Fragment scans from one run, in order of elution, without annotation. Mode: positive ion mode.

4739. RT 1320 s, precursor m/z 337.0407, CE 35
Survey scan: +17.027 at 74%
strong (>30%): 320.948 253.072 123.040 318.970
medium (5-30%): 321.962 301.087 144.052 273.039
weak (<5%): 322.884 261.108 246.946 235.159 327.401 290.907 201.043 281.174 117.049 105.075 143.076 309.021 231.096 213.023

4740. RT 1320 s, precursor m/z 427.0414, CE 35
strong (>30%): 410.905
medium (5-30%): 278.081 411.966 408.001 395.142 409.037
weak (<5%): 382.793 336.271 412.834 310.298 394.198 365.873 307.938 397.103 385.166 213.255 396.134 155.999 378.952 211.986 306.990 179.228

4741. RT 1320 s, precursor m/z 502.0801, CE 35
strong (>30%): 483.996
medium (5-30%): 372.045
weak (<5%): 470.168 243.043 412.058 354.826 486.058 487.147 452.198

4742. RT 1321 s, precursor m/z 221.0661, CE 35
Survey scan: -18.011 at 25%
strong (>30%): 149.002 175.095 177.059 203.147 192.979 205.085
medium (5-30%): 166.949 151.167 165.067 180.085 191.069
weak (<5%): 113.139 195.069 189.087 135.045 145.083 185.225 212.204 131.118 173.204 183.148 187.018

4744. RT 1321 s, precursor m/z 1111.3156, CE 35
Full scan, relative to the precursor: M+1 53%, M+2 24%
strong (>30%): 1092.587 1052.777 869.195 761.775 838.918
medium (5-30%): 1025.413 1079.332 996.650 1053.436 823.047 961.504 582.154 883.365 850.515 949.627 1020.651

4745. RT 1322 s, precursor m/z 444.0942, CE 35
strong (>30%): 412.019 372.051
medium (5-30%): 283.076
weak (<5%): 314.891 255.063 243.147 338.133 337.207 162.090

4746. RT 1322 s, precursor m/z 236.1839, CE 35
strong (>30%): 166.207
medium (5-30%): 151.114
weak (<5%): 220.993 208.188

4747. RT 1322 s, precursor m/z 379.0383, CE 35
strong (>30%): 310.959 309.989

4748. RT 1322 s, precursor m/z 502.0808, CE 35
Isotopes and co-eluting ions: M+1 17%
strong (>30%): 483.929
medium (5-30%): 372.004
weak (<5%): 411.938 243.015 309.195 470.098 396.094 354.795

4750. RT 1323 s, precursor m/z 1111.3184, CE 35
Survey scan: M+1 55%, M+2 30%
strong (>30%): 1052.462 1092.851
medium (5-30%): 1053.412 884.538 1042.867 439.322 1048.644
weak (<5%): 830.758

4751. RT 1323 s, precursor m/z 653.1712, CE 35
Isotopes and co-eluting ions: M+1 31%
strong (>30%): 287.071 449.044
weak (<5%): 607.240 490.448 635.215 491.295 553.601

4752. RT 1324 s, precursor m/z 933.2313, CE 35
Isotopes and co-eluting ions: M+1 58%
strong (>30%): 726.899 890.613 609.486 910.904 894.378 770.735 901.553 914.332 905.335 865.736 430.149 370.317 841.011 625.146 718.131 569.393 768.330 883.373
medium (5-30%): 680.210 365.200 608.291 513.329

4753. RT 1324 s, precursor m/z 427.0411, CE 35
strong (>30%): 411.002
medium (5-30%): 278.133 411.973 409.199 408.056 394.795
weak (<5%): 378.953 383.168 396.081 365.843 297.143 351.212 380.254 279.256 331.227 354.077 399.008 397.651 382.135 180.053 417.226 381.240

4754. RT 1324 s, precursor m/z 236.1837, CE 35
strong (>30%): 166.058

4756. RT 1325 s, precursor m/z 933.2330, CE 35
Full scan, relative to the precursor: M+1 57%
strong (>30%): 903.994 862.638 595.155 770.679 852.573 837.319 761.613 799.848 911.489 823.940 466.834 566.689 786.548 463.339
medium (5-30%): 632.015 888.899 577.212 591.328 583.022 471.188 697.762 551.257

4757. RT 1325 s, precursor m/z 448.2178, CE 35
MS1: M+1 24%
strong (>30%): 195.150 407.008 236.173
medium (5-30%): 430.016 416.083 404.074 373.077 366.938 392.251 204.199 389.236 316.212 410.020 437.925 433.149 432.161 308.831 425.214 402.012 213.257 144.151 267.067

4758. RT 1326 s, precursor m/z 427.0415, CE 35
strong (>30%): 410.939
medium (5-30%): 278.208 412.047 408.093 394.960
weak (<5%): 383.016 337.018 408.945 380.941 341.036 385.797 366.027 320.694 396.277 367.111 399.167 419.930 391.015 352.072 354.120 297.175 338.008

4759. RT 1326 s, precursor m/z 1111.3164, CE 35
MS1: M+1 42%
strong (>30%): 1092.588 1053.595 1037.888 1052.474
medium (5-30%): 801.544 1066.860 1050.643 1083.678 850.685

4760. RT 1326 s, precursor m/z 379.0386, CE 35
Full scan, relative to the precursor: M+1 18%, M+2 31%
strong (>30%): 310.993 310.002

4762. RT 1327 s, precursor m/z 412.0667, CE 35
strong (>30%): 282.962
medium (5-30%): 209.015 336.993
weak (<5%): 265.979 339.120 343.990 394.053 143.171 131.121

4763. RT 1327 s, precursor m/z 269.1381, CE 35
strong (>30%): 251.005
medium (5-30%): 233.210 252.990 228.127 241.021 227.208 213.188 186.094 254.020
weak (<5%): 222.887 205.141 196.972 143.178 187.134 209.108 215.144 248.112 195.025 191.140 161.132 242.075 236.997

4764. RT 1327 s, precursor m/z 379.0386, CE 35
strong (>30%): 310.963 309.990

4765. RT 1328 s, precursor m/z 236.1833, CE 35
strong (>30%): 86.114 166.094
medium (5-30%): 151.068
weak (<5%): 221.084 218.224 208.090 180.169

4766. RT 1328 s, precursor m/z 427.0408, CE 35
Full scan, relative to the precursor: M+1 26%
strong (>30%): 410.939
medium (5-30%): 278.123 411.883 408.253 409.085
weak (<5%): 395.039 399.101 396.248 211.984 366.090 290.998 397.334 354.339 350.988 421.872 368.707 307.128 413.088 418.072 367.209 205.170 363.933

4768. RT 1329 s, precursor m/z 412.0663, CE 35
strong (>30%): 283.011
medium (5-30%): 209.087 336.974
weak (<5%): 339.141 266.082 394.016 343.952 143.071

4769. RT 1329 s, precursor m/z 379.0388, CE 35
strong (>30%): 310.945 309.978

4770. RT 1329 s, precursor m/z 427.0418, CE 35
strong (>30%): 410.952
medium (5-30%): 412.081 278.212 409.182
weak (<5%): 351.195 394.995 383.145 403.849 413.297 417.404 353.931 322.027 265.153 306.978 371.800 382.289 337.079 333.985 406.948 323.049 143.989 279.201

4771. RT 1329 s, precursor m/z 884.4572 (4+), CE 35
strong (>30%): 613.311 689.355
medium (5-30%): 817.507 1059.685 1090.046 1065.196 818.202 1469.679 823.579 740.103 1084.021 813.357 1470.598 1013.025 1089.019 970.484 1697.724 1698.730 1050.615 1052.410 1018.593
weak (<5%): 342.267

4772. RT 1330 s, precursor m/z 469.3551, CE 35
strong (>30%): 437.193 419.182
medium (5-30%): 451.024 436.505 454.842 322.820 452.084 352.951 438.839 454.029 248.987 413.076 460.234 307.116 459.462 427.225 418.203 308.018 321.129 409.143 337.305 432.758

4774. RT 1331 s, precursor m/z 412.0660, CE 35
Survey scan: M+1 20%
strong (>30%): 283.017
medium (5-30%): 337.089 209.051
weak (<5%): 265.951 343.914 339.100 393.980 143.136 395.083 318.958 131.120

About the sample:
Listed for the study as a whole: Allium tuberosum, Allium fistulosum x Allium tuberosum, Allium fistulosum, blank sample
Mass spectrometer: LTQ-FT (Thermo Fisher Scientific)
Sample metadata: tissue: leaf; cultivar: Nissatonegi; organism: Allium fistulosum
Title: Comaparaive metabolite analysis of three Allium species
